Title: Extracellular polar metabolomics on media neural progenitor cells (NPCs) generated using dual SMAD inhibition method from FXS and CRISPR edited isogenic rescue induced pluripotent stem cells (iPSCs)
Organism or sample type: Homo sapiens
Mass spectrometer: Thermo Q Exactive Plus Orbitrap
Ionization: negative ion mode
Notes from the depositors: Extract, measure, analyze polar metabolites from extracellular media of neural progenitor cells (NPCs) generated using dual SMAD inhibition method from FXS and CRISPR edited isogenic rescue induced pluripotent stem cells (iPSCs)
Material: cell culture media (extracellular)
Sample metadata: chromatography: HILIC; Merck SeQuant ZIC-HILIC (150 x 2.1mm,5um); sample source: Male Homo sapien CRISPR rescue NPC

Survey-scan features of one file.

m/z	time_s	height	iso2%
106.040	8	1.1e7	-
131.035	8	1.1e6	-
131.034	12	7.3e5	-
83.024	17	2.8e6	-
131.035	24	9.2e5	-
89.023	28	1.6e6	-
125.023	28	8.9e5	-
106.040	30	1.1e7	-
83.024	30	3.1e6	-
132.056	31	2.5e6	-
131.035	31	1.2e6	-
94.979	32	9.0e6	-
118.040	32	1.0e6	-
109.039	38	2.5e6	-
132.056	40	2.4e6	-
131.035	40	8.1e5	-
94.979	43	8.7e6	-
131.034	44	7.0e5	-
116.927	47	2.5e6	-
106.040	50	9.0e6	-
94.979	50	9.0e6	-
131.034	51	8.1e5	-
94.979	54	9.1e6	-
132.056	63	2.2e6	-
131.035	64	8.1e5	-
94.979	69	9.0e6	-
131.035	70	1.2e6	-
106.040	74	1.4e7	-
132.056	74	3.2e6	-
131.035	74	1.3e6	-
125.023	79	9.2e5	-
150.066	79	9.1e5	-
94.979	81	9.1e6	-
154.946	86	1.6e6	-
94.979	89	9.3e6	-
109.039	89	2.8e6	-
89.023	89	1.6e6	-
75.007	89	9.6e5	-
83.024	90	4.0e6	-
120.056	90	1.2e6	-
